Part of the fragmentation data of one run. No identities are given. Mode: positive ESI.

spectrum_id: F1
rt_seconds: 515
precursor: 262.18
mass: [161.103, 162.167, 174.164, 189.065, 189.982, 199.178, 202.108, 203.083, 206.049, 216.070, 217.100, 218.081, 219.151, 220.023, 226.174, 230.047, 232.041, 234.175, 244.090, 245.177, 247.171, 253.025]
intensity: [28, 42, 44, 35, 48, 37, 79, 60, 49, 219, 71, 132, 53, 143, 49, 69, 44, 76, 999, 192, 26, 35]

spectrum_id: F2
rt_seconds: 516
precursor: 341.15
mass: [99.952, 225.047, 228.019, 249.134, 252.029, 277.261, 278.065, 279.147, 281.193, 282.185, 295.096, 296.090, 297.079, 298.076, 305.176, 309.112, 310.021, 313.271, 322.211, 323.084, 324.085, 331.886]
intensity: [333, 26, 45, 22, 23, 32, 41, 37, 49, 29, 100, 999, 98, 31, 79, 57, 21, 32, 89, 790, 165, 45]

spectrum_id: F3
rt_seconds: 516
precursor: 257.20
mass: [83.939, 113.934, 144.006, 156.047, 180.147, 198.075, 211.132, 213.018, 239.109, 240.055]
intensity: [91, 40, 53, 999, 44, 846, 25, 24, 520, 39]

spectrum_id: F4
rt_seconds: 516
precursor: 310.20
mass: [138.011, 178.055, 196.143, 236.097, 246.177, 248.191, 250.126, 263.233, 264.148, 265.144, 266.185, 268.142, 274.086, 275.130, 278.164, 282.186, 287.095, 291.331, 292.219, 293.057, 301.184]
intensity: [22, 22, 38, 37, 30, 60, 344, 36, 219, 88, 150, 28, 109, 22, 96, 35, 27, 46, 999, 69, 20]

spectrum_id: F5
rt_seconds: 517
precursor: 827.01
mass: [549.221, 603.133, 631.859, 652.373, 668.155, 676.154, 721.312, 737.362, 739.576, 764.211, 765.614, 780.218, 782.162, 783.133, 787.306, 788.802, 791.099, 792.000, 794.340, 808.186, 809.090, 817.152]
intensity: [117, 77, 89, 64, 84, 82, 112, 130, 74, 70, 165, 146, 329, 446, 72, 73, 380, 167, 79, 907, 999, 102]

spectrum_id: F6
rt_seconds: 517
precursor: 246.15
mass: [199.989, 215.077, 228.099, 229.177]
intensity: [23, 999, 106, 21]

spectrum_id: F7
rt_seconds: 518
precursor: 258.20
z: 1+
mass: [83.908, 113.941, 144.016, 156.057, 157.028, 180.074, 198.110, 199.130, 239.182, 240.121, 241.088]
intensity: [109, 50, 56, 999, 180, 36, 829, 192, 360, 176, 22]

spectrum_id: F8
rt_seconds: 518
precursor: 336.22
mass: [221.086, 248.063, 272.201, 274.130, 275.059, 276.228, 277.107, 290.108, 291.077, 292.076, 293.107, 300.124, 301.141, 304.152, 308.073, 313.835, 317.206, 318.062, 319.080, 327.202]
intensity: [20, 22, 44, 54, 24, 59, 28, 152, 41, 114, 31, 66, 29, 59, 33, 20, 62, 999, 177, 34]

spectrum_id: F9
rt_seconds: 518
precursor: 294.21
mass: [150.149, 164.993, 180.049, 194.016, 230.178, 232.057, 234.233, 235.096, 248.120, 249.200, 250.237, 258.073, 259.034, 262.082, 266.166, 276.108, 277.077]
intensity: [39, 20, 21, 22, 50, 54, 85, 20, 141, 47, 435, 82, 26, 102, 51, 999, 95]

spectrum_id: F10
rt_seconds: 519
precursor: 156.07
mass: [59.983, 71.946, 83.908, 95.937, 97.013, 97.991, 109.922, 110.885, 113.903, 115.025, 123.973, 127.947, 137.929, 138.947]
intensity: [42, 34, 22, 86, 21, 23, 188, 46, 999, 32, 25, 154, 767, 244]

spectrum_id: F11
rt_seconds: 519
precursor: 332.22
mass: [190.168, 200.927, 228.041, 229.005, 244.112, 245.161, 254.138, 258.189, 260.191, 270.210, 272.080, 272.961, 274.153, 286.164, 287.083, 288.158, 289.242, 296.224, 297.244, 304.226, 314.136, 315.150]
intensity: [115, 81, 37, 36, 55, 50, 39, 40, 40, 61, 69, 42, 42, 285, 83, 999, 55, 53, 44, 66, 910, 227]

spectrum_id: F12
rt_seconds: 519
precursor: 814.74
mass: [375.715, 456.448, 540.265, 579.213, 692.560, 698.289, 702.475, 708.510, 717.131, 734.385, 752.336, 760.179, 764.657, 770.274, 771.433, 778.200, 778.979, 784.138, 791.733, 795.350, 796.154, 797.106]
intensity: [61, 43, 52, 58, 48, 52, 108, 48, 42, 217, 77, 68, 104, 139, 98, 326, 301, 203, 72, 47, 999, 448]

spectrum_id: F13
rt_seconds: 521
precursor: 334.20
mass: [190.138, 204.214, 234.063, 245.050, 248.107, 256.097, 260.031, 262.099, 270.258, 271.963, 272.938, 274.159, 288.141, 289.094, 290.174, 292.257, 298.065, 302.102, 306.152, 316.199, 317.081, 325.156]
intensity: [91, 36, 107, 34, 27, 26, 35, 37, 51, 64, 30, 93, 193, 54, 219, 27, 93, 51, 90, 999, 584, 37]

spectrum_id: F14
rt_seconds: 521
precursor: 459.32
mass: [369.067, 378.828, 388.018, 395.085, 397.125, 398.089, 399.052, 400.090, 413.031, 414.214, 415.132, 416.136, 418.903, 423.154, 424.155, 427.107, 431.090, 440.272, 441.144, 442.227, 443.227, 450.499]
intensity: [29, 31, 31, 37, 80, 58, 29, 37, 112, 40, 139, 83, 44, 133, 50, 48, 37, 48, 999, 398, 45, 62]

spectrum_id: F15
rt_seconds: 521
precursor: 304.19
mass: [174.992, 189.137, 204.212, 218.111, 219.992, 230.243, 232.114, 242.072, 244.053, 245.123, 246.188, 258.211, 259.221, 260.215, 268.028, 269.191, 272.083, 275.028, 276.191, 277.185, 286.147, 287.088]
intensity: [48, 38, 46, 38, 44, 43, 66, 41, 91, 46, 70, 130, 80, 185, 73, 34, 63, 69, 48, 39, 999, 250]

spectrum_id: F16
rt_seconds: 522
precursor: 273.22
mass: [99.908, 138.158, 146.133, 160.066, 173.201, 196.983, 200.958, 213.054, 214.216, 215.087, 227.138, 228.187, 229.095, 230.235, 230.992, 241.099, 245.095, 250.955, 255.129, 256.036, 256.791, 258.049]
intensity: [999, 57, 70, 41, 46, 34, 44, 143, 143, 34, 400, 89, 205, 102, 86, 105, 180, 31, 750, 193, 37, 34]

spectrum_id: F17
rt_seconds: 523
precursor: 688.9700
mass: [390.286, 461.414, 469.093, 588.363, 601.024, 608.518, 617.224, 626.300, 644.358, 645.259, 652.172, 653.204, 656.104, 656.899, 657.661, 666.462, 669.659, 670.249, 671.171, 672.367, 679.482, 680.195]
intensity: [49, 70, 38, 42, 39, 67, 54, 114, 118, 92, 146, 128, 54, 75, 74, 58, 63, 876, 999, 72, 75, 66]

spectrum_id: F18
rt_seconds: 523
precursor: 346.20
mass: [202.082, 228.211, 232.102, 258.265, 260.260, 272.107, 273.047, 274.180, 283.169, 284.250, 286.106, 300.099, 301.154, 302.097, 302.839, 310.122, 311.099, 314.083, 316.387, 318.197, 328.151, 329.111]
intensity: [38, 44, 64, 31, 31, 32, 42, 43, 42, 68, 88, 142, 67, 175, 31, 76, 70, 37, 35, 65, 999, 336]

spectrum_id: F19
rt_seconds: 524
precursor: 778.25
mass: [306.254, 314.217, 488.332, 526.654, 575.112, 618.500, 636.127, 650.274, 679.787, 688.075, 700.091, 716.290, 726.633, 732.034, 733.200, 733.768, 734.392, 742.193, 759.013, 759.669, 760.233, 761.231]
intensity: [45, 49, 45, 64, 45, 51, 45, 60, 107, 60, 63, 111, 59, 63, 64, 71, 224, 259, 63, 173, 999, 72]

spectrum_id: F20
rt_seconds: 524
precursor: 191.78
mass: [107.077, 119.039, 121.012, 121.868, 131.031, 135.065, 136.046, 145.117, 146.086, 146.934, 149.147, 149.897, 151.030, 161.090, 162.133, 163.095, 164.116, 173.053, 174.071, 175.158, 177.079]
intensity: [20, 69, 22, 23, 43, 38, 26, 29, 46, 61, 72, 229, 24, 29, 28, 132, 120, 999, 468, 55, 21]

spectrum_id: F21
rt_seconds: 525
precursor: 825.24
mass: [416.194, 463.550, 534.299, 610.270, 664.176, 725.114, 744.906, 745.467, 762.021, 771.299, 771.961, 775.049, 779.034, 781.331, 782.253, 789.177, 793.700, 797.122, 801.888, 802.614, 806.526, 807.154]
intensity: [67, 40, 51, 60, 44, 65, 44, 43, 77, 71, 38, 59, 128, 215, 38, 266, 79, 39, 72, 66, 225, 999]

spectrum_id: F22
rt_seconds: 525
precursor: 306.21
mass: [138.009, 189.121, 216.008, 218.205, 232.119, 235.096, 242.164, 244.108, 246.078, 247.153, 248.172, 260.102, 261.135, 262.055, 263.076, 264.109, 270.084, 274.013, 278.128, 287.249, 288.080, 289.068]
intensity: [32, 49, 47, 34, 121, 31, 39, 57, 82, 49, 37, 160, 61, 213, 43, 40, 91, 67, 84, 74, 999, 306]

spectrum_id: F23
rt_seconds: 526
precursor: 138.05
mass: [67.958, 69.008, 71.027, 72.035, 92.047, 95.978, 97.017, 108.991, 109.986, 111.145, 119.993, 121.047, 122.960, 136.029]
intensity: [34, 60, 34, 51, 21, 999, 301, 61, 482, 116, 634, 250, 41, 47]

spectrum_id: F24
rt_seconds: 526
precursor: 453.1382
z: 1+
mass: [280.070, 366.134, 371.123, 378.133, 389.049, 390.086, 391.052, 392.329, 406.183, 407.060, 408.208, 409.166, 410.064, 416.156, 417.018, 418.260, 421.133, 422.346, 434.142, 435.103, 436.179, 443.705]
intensity: [29, 35, 29, 36, 53, 56, 56, 31, 63, 162, 115, 114, 32, 85, 135, 32, 44, 47, 585, 999, 230, 57]

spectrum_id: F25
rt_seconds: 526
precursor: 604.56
mass: [485.119, 505.193, 522.211, 524.361, 542.278, 543.434, 550.149, 551.136, 558.198, 559.347, 560.250, 561.122, 568.072, 568.979, 569.548, 572.149, 573.286, 577.339, 586.124, 587.114, 588.017, 595.876]
intensity: [53, 55, 43, 58, 90, 100, 35, 99, 136, 59, 267, 195, 188, 210, 42, 69, 70, 41, 988, 999, 92, 81]

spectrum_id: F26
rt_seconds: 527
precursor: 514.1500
mass: [358.323, 398.180, 414.331, 424.190, 440.465, 442.004, 450.165, 451.078, 452.425, 453.787, 467.944, 469.248, 470.135, 471.125, 477.241, 478.201, 479.009, 482.187, 495.275, 496.133, 497.039, 504.585]
intensity: [32, 37, 32, 44, 32, 41, 46, 59, 40, 41, 37, 109, 201, 52, 45, 106, 86, 78, 504, 999, 315, 96]

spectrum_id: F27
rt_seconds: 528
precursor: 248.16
mass: [161.047, 162.096, 176.102, 176.950, 178.168, 188.005, 190.118, 192.119, 202.041, 204.055, 204.929, 206.055, 206.998, 215.942, 218.181, 219.004, 220.133, 229.120, 230.082, 230.964, 233.093, 239.754]
intensity: [21, 38, 22, 24, 54, 53, 22, 42, 149, 64, 42, 64, 42, 61, 28, 34, 57, 26, 999, 164, 94, 30]

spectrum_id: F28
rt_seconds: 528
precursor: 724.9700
mass: [562.192, 580.208, 636.169, 644.265, 645.280, 645.797, 664.300, 678.181, 680.410, 681.253, 687.987, 688.495, 689.159, 691.899, 693.356, 693.991, 703.999, 706.165, 706.980, 707.524, 708.267, 715.217]
intensity: [56, 68, 122, 61, 47, 54, 48, 61, 221, 281, 164, 122, 233, 70, 192, 57, 46, 999, 898, 420, 179, 51]

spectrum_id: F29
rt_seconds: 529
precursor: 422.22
mass: [192.014, 216.087, 248.094, 322.185, 324.029, 340.202, 358.248, 360.299, 361.122, 362.079, 363.186, 368.109, 376.096, 377.143, 378.144, 386.174, 387.115, 390.202, 403.178, 404.144, 405.077, 412.741]
intensity: [62, 35, 31, 34, 29, 63, 46, 38, 36, 31, 34, 221, 217, 68, 99, 318, 32, 34, 81, 999, 146, 26]

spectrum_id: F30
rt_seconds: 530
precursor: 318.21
mass: [148.076, 199.055, 200.102, 216.056, 230.172, 232.064, 234.227, 244.230, 246.191, 256.142, 256.974, 258.060, 259.031, 260.190, 272.147, 273.116, 274.118, 282.158, 286.076, 290.045, 300.094, 301.135]
intensity: [82, 51, 43, 44, 33, 62, 38, 49, 47, 97, 30, 107, 62, 32, 249, 105, 168, 82, 61, 70, 999, 193]

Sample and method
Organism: Ircinia campana
Mass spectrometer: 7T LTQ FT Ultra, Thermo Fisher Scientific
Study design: Dissolved organic matter in reef seawater was profiled to test how sponge metabolism changes its composition. Seawater entering (inhalant) and exiting (exhalent) two Caribbean sponge species was compared with off reef seawater.
Treatment: inhalant reef water
Method: reverse phase LC, positive ESI, FT-ICR
Setting: near-shore hard bottom reef
Material: seawater dissolved organic matter extract
Data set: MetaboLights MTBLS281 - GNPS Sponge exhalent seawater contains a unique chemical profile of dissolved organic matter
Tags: Coral reef sea water
